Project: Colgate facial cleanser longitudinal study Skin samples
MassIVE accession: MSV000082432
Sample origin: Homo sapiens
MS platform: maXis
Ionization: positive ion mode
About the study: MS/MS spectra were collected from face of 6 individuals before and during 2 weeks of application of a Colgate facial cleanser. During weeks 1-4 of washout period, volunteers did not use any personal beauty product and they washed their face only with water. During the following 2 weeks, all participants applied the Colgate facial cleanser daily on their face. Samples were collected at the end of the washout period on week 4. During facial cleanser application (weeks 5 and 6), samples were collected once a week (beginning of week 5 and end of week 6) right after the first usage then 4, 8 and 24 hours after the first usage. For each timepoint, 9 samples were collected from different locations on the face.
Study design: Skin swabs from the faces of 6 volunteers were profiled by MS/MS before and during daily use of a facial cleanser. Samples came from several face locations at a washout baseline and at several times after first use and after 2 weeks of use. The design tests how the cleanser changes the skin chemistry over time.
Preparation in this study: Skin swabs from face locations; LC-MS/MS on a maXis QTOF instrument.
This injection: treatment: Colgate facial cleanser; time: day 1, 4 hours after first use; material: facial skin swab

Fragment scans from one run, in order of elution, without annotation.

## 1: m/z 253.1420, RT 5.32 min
|mass|Relative intensity|
|-----|-----|
|99.045|0.764|
|105.074|0.959|
|113.063|0.916|
|171.122|0.528|
|217.196|0.583|
|219.169|0.653|
|219.209|1.000|
|235.122|0.500|
|237.216|0.472|
|237.237|0.666|

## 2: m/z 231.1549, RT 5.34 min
|mass|Relative intensity|
|-----|-----|
|97.100|0.133|
|125.097|0.325|
|171.102|0.158|
|171.143|0.186|
|195.174|0.115|
|199.079|0.142|
|203.126|1.000|
|203.153|0.226|
|204.129|0.149|
|215.088|0.170|
|217.143|0.551|
|217.182|0.173|
|218.134|0.108|

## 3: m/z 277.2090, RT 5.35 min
|mass|Relative intensity|
|-----|-----|
|79.053|0.710|
|99.080|0.589|
|107.071|0.564|
|107.088|0.516|
|111.120|0.395|
|127.111|0.774|
|135.121|1.000|
|141.095|0.597|
|165.061|0.411|
|172.094|0.274|
|175.154|0.508|
|179.138|0.395|
|191.084|0.315|
|205.123|0.290|
|219.176|0.282|
|235.168|0.468|
|241.200|0.411|
|243.147|0.339|
|251.106|0.298|
|259.257|0.355|
|261.845|0.185|
|275.207|0.419|

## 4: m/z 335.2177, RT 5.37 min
|mass|Relative intensity|
|-----|-----|
|109.101|0.739|
|147.115|0.609|
|149.153|0.706|
|153.094|0.652|
|157.108|0.565|
|163.108|0.511|
|181.102|0.565|
|183.103|1.000|
|191.072|0.772|
|210.116|0.554|
|215.176|0.576|
|221.202|0.554|
|227.129|0.717|
|259.171|0.554|
|274.163|0.576|
|275.139|0.663|
|277.121|0.413|
|285.157|0.913|
|304.197|0.706|
|317.200|0.630|
|333.121|0.685|
|333.215|0.717|

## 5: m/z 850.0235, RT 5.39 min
|mass|Relative intensity|
|-----|-----|
|91.054|0.057|
|177.087|0.046|
|228.190|0.048|
|248.926|0.097|
|299.164|0.118|
|319.926|0.046|
|328.967|0.046|
|339.958|0.047|
|359.941|0.044|
|431.947|0.049|
|437.338|0.045|
|543.976|0.061|
|544.017|0.045|
|563.958|0.072|
|635.965|0.046|
|675.911|0.053|
|676.012|0.119|
|808.009|1.000|
|808.085|0.442|
|808.961|0.134|
|809.019|0.229|
|809.984|0.070|

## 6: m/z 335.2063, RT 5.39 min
|mass|Relative intensity|
|-----|-----|
|95.077|0.689|
|95.093|0.664|
|158.125|0.437|
|171.075|0.328|
|179.108|0.597|
|195.103|0.597|
|195.128|0.403|
|219.097|0.504|
|219.121|0.530|
|219.138|0.420|
|242.140|0.319|
|273.178|0.488|
|275.167|0.504|
|294.231|0.134|
|297.212|0.311|
|309.899|0.244|
|315.227|0.462|
|316.144|0.134|
|317.222|0.454|
|318.182|0.261|
|319.173|0.269|
|333.227|1.000|

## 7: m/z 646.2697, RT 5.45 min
|mass|Relative intensity|
|-----|-----|
|149.067|1.000|
|150.071|0.139|
|151.078|0.035|
|207.127|0.048|
|259.164|0.039|
|305.228|0.038|
|315.121|0.771|
|316.125|0.191|
|316.154|0.116|
|317.149|0.047|
|331.179|0.035|
|332.151|0.328|
|333.149|0.092|
|333.178|0.048|
|333.215|0.046|
|337.103|0.581|
|475.271|0.033|
|611.379|0.031|

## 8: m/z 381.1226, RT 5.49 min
|mass|Relative intensity|
|-----|-----|
|105.075|0.066|
|121.113|0.059|
|125.094|0.156|
|137.126|0.065|
|144.066|0.053|
|165.090|0.049|
|169.080|0.063|
|169.120|0.085|
|171.090|0.054|
|197.120|0.064|
|207.142|0.055|
|215.135|0.060|
|247.165|0.057|
|283.225|0.060|
|295.158|0.053|
|305.219|0.048|
|343.119|0.057|
|343.227|0.064|
|344.250|0.054|
|363.258|0.051|
|379.275|0.052|
|381.124|1.000|

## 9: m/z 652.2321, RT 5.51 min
|mass|Relative intensity|
|-----|-----|
|99.038|0.106|
|163.095|0.111|
|177.093|0.109|
|183.125|0.096|
|233.149|0.098|
|235.120|0.096|
|237.103|0.099|
|253.138|0.107|
|268.123|0.114|
|291.153|0.100|
|329.111|0.105|
|335.217|0.144|
|337.085|1.000|
|337.113|0.736|
|337.156|0.230|
|338.079|0.272|
|338.151|0.109|
|339.098|0.173|
|339.133|0.105|
|411.210|0.114|
|575.350|0.155|
|610.364|0.122|

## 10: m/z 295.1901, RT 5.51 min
|mass|Relative intensity|
|-----|-----|
|93.063|0.330|
|125.044|0.175|
|133.120|0.182|
|135.053|0.254|
|136.088|0.230|
|138.120|0.234|
|161.083|0.326|
|165.117|0.182|
|167.094|0.175|
|171.107|0.175|
|177.142|0.192|
|178.138|0.186|
|199.119|0.172|
|207.104|0.179|
|228.991|0.161|
|245.215|0.165|
|247.151|0.299|
|275.179|0.344|
|277.188|0.227|
|279.186|0.261|
|293.172|0.186|
|293.208|1.000|

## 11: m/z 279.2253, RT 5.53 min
|mass|Relative intensity|
|-----|-----|
|93.064|0.195|
|99.041|0.558|
|108.086|0.207|
|109.096|0.339|
|126.095|0.180|
|131.080|0.218|
|137.126|0.198|
|139.105|0.283|
|142.093|0.212|
|149.023|0.233|
|151.107|0.546|
|151.137|0.224|
|187.147|0.437|
|191.170|0.289|
|193.131|0.221|
|204.175|0.322|
|205.148|0.201|
|233.128|0.271|
|243.202|1.000|
|261.209|0.425|
|262.218|0.260|
|279.228|0.628|

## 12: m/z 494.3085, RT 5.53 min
|mass|Relative intensity|
|-----|-----|
|95.054|0.706|
|104.125|0.589|
|121.044|0.849|
|152.110|1.000|
|159.119|0.731|
|165.058|0.580|
|165.097|0.765|
|171.078|0.689|
|172.180|0.672|
|175.129|0.866|
|177.114|0.639|
|183.104|0.622|
|185.129|0.580|
|188.132|0.647|
|189.129|0.589|
|233.120|0.740|
|263.205|0.614|
|285.186|0.983|
|429.158|0.580|
|460.335|0.555|
|479.332|0.656|
|491.308|0.622|

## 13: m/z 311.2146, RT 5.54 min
|mass|Relative intensity|
|-----|-----|
|93.069|0.249|
|100.086|0.264|
|153.084|0.291|
|177.130|0.211|
|189.122|0.299|
|193.118|0.299|
|209.084|0.215|
|211.174|0.226|
|227.072|0.353|
|234.165|0.207|
|265.252|0.245|
|268.299|0.218|
|273.194|0.222|
|275.227|0.272|
|276.202|0.529|
|291.183|0.257|
|293.159|0.479|
|293.187|0.498|
|293.222|1.000|
|294.214|0.276|
|295.253|0.207|
|309.165|0.253|

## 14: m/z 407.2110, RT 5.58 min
|mass|Relative intensity|
|-----|-----|
|165.159|0.076|
|173.067|0.083|
|175.074|0.057|
|176.102|0.059|
|184.098|0.077|
|185.053|0.055|
|219.163|0.066|
|226.163|0.065|
|228.118|0.056|
|239.142|0.079|
|249.144|0.054|
|301.170|0.073|
|313.250|0.078|
|327.228|1.000|
|327.313|0.432|
|327.774|0.056|
|328.236|0.282|
|328.305|0.084|
|335.283|0.056|
|361.153|0.061|
|391.318|0.061|
|405.221|0.079|

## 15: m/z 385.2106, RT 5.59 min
|mass|Relative intensity|
|-----|-----|
|89.064|0.062|
|133.068|0.067|
|133.114|0.072|
|151.085|0.158|
|151.101|0.173|
|169.124|0.046|
|179.095|0.052|
|183.102|0.045|
|183.139|0.045|
|195.081|0.054|
|263.161|0.050|
|265.174|0.098|
|269.174|0.061|
|282.166|0.048|
|304.217|0.049|
|305.214|0.083|
|305.268|1.000|
|306.268|0.276|
|307.278|0.094|
|338.186|0.045|
|349.283|0.056|
|369.260|0.073|

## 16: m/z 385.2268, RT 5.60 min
|mass|Relative intensity|
|-----|-----|
|89.056|0.073|
|133.086|0.039|
|151.096|0.398|
|152.097|0.060|
|287.200|0.035|
|305.271|1.000|
|306.273|0.146|

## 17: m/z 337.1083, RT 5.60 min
|mass|Relative intensity|
|-----|-----|
|95.083|0.068|
|99.047|0.053|
|107.082|0.037|
|109.105|0.064|
|143.086|0.061|
|165.128|0.070|
|167.107|0.041|
|174.998|0.043|
|182.054|0.058|
|189.095|0.042|
|199.177|0.041|
|203.187|0.063|
|208.133|0.048|
|211.153|0.040|
|212.105|0.054|
|233.160|0.040|
|293.214|0.098|
|313.150|0.042|
|314.114|0.034|
|335.162|0.043|
|335.220|0.117|
|337.104|1.000|

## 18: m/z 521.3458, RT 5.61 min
|mass|Relative intensity|
|-----|-----|
|149.066|0.049|
|184.074|1.000|
|185.072|0.059|
|277.204|0.039|
|519.322|0.071|
|519.344|0.056|
|521.354|0.131|

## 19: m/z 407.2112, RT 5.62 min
|mass|Relative intensity|
|-----|-----|
|95.090|0.034|
|99.044|0.040|
|141.100|0.051|
|157.116|0.032|
|165.057|0.046|
|193.112|0.070|
|210.113|0.031|
|211.080|0.037|
|327.246|1.000|
|328.244|0.338|
|329.245|0.057|
|405.205|0.037|

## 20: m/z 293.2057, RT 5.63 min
|mass|Relative intensity|
|-----|-----|
|95.053|0.578|
|96.049|0.647|
|99.086|0.764|
|109.103|0.490|
|121.084|0.559|
|121.100|0.519|
|135.111|0.578|
|143.078|0.519|
|157.066|0.607|
|159.131|0.716|
|163.075|0.774|
|223.139|0.461|
|224.159|0.607|
|237.137|0.480|
|239.180|0.451|
|247.167|0.598|
|275.187|0.500|
|275.212|1.000|
|277.225|0.607|
|291.145|0.735|
|291.175|0.480|
|291.227|0.774|

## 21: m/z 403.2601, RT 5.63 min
|mass|Relative intensity|
|-----|-----|
|93.072|0.130|
|95.048|0.140|
|151.103|0.183|
|151.125|0.128|
|164.091|0.148|
|177.121|0.130|
|183.095|0.160|
|185.076|0.136|
|212.104|0.120|
|219.072|0.114|
|227.194|0.128|
|267.143|0.152|
|305.170|0.110|
|305.268|1.000|
|306.245|0.146|
|306.283|0.106|
|323.317|0.132|
|341.289|0.124|
|385.280|0.122|
|387.255|0.110|
|401.212|0.116|
|401.289|0.666|

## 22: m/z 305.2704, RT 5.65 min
|mass|Relative intensity|
|-----|-----|
|89.060|0.171|
|98.108|0.103|
|105.073|0.249|
|107.072|0.157|
|125.099|0.130|
|133.088|0.249|
|151.096|1.000|
|161.096|0.130|
|171.131|0.236|
|177.122|0.114|
|189.083|0.146|
|199.206|0.100|
|241.178|0.198|
|243.230|0.106|
|245.161|0.130|
|247.212|0.043|
|283.028|0.111|
|284.049|0.073|
|287.181|0.106|

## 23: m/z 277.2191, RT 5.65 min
|mass|Relative intensity|
|-----|-----|
|95.082|0.150|
|109.103|0.114|
|117.066|0.094|
|131.084|0.104|
|135.122|0.150|
|145.096|0.199|
|149.130|0.138|
|149.147|0.108|
|160.123|0.154|
|167.096|0.087|
|173.141|0.087|
|185.144|0.130|
|191.179|0.148|
|216.127|0.085|
|218.105|0.089|
|221.133|0.106|
|233.119|0.128|
|236.164|0.118|
|243.165|0.085|
|259.204|0.144|
|261.225|0.075|
|277.216|1.000|

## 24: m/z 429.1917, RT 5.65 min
|mass|Relative intensity|
|-----|-----|
|94.079|1.000|
|109.101|0.812|
|155.107|0.607|
|193.157|0.625|
|195.117|0.705|
|195.140|0.643|
|206.105|0.518|
|229.153|0.518|
|231.194|0.536|
|267.211|0.812|
|277.157|0.562|
|281.220|0.571|
|285.188|0.580|
|301.116|0.732|
|329.162|0.509|
|349.224|0.714|
|349.278|0.786|
|350.257|0.509|
|350.275|0.714|
|352.198|0.571|
|373.156|0.670|
|427.240|0.750|

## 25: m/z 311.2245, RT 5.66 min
|mass|Relative intensity|
|-----|-----|
|84.087|0.054|
|100.048|0.066|
|105.061|0.044|
|149.132|0.072|
|173.108|0.055|
|175.113|0.070|
|189.105|0.044|
|195.126|0.046|
|207.135|0.055|
|208.164|0.065|
|210.142|0.047|
|228.167|0.052|
|236.134|0.046|
|251.217|0.054|
|264.195|0.056|
|265.206|0.064|
|271.278|0.064|
|274.116|0.066|
|275.219|0.059|
|276.211|0.101|
|293.212|1.000|
|294.210|0.293|

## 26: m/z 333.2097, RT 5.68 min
|mass|Relative intensity|
|-----|-----|
|83.050|0.315|
|123.084|0.500|
|149.062|1.000|
|151.097|0.387|
|161.138|0.304|
|182.094|0.393|
|195.124|0.732|
|201.179|0.375|
|208.121|0.351|
|227.197|0.333|
|245.174|0.315|
|253.214|0.661|
|265.192|0.321|
|277.032|0.375|
|278.268|0.351|
|293.223|0.441|
|304.234|0.375|
|313.243|0.321|
|313.287|0.339|
|313.312|0.327|
|315.184|0.571|
|331.187|0.583|

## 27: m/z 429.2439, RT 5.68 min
|mass|Relative intensity|
|-----|-----|
|89.059|0.055|
|99.039|0.069|
|109.102|0.049|
|121.094|0.059|
|124.998|0.081|
|127.964|0.048|
|133.086|0.078|
|151.108|0.091|
|195.132|0.343|
|211.133|0.075|
|219.079|0.060|
|219.125|0.057|
|227.172|0.052|
|247.156|0.055|
|264.159|0.058|
|305.286|0.073|
|349.308|1.000|
|350.299|0.405|
|351.339|0.057|
|367.155|0.049|
|371.242|0.050|
|385.068|0.052|

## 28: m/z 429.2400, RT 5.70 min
|mass|Relative intensity|
|-----|-----|
|89.055|0.040|
|133.082|0.090|
|151.097|0.037|
|177.112|0.048|
|195.122|0.229|
|196.126|0.048|
|349.292|1.000|
|350.298|0.237|
|429.242|0.056|

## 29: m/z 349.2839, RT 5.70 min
|mass|Relative intensity|
|-----|-----|
|89.058|0.199|
|91.050|0.166|
|93.068|0.205|
|99.114|0.169|
|113.131|0.181|
|133.080|0.196|
|135.077|0.217|
|141.117|0.205|
|151.096|0.202|
|177.087|0.223|
|177.106|0.265|
|195.124|0.970|
|197.118|0.229|
|199.071|0.178|
|243.227|0.334|
|244.235|0.235|
|245.184|0.214|
|287.264|0.175|
|305.180|0.196|
|312.216|0.193|
|347.206|0.506|
|349.283|1.000|

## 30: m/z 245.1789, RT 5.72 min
|mass|Relative intensity|
|-----|-----|
|83.085|0.054|
|97.098|0.115|
|107.087|0.061|
|118.069|0.057|
|125.095|0.255|
|171.098|0.034|
|171.136|0.112|
|199.130|0.044|
|217.138|1.000|
|218.137|0.081|
|229.201|0.043|
|245.177|0.113|
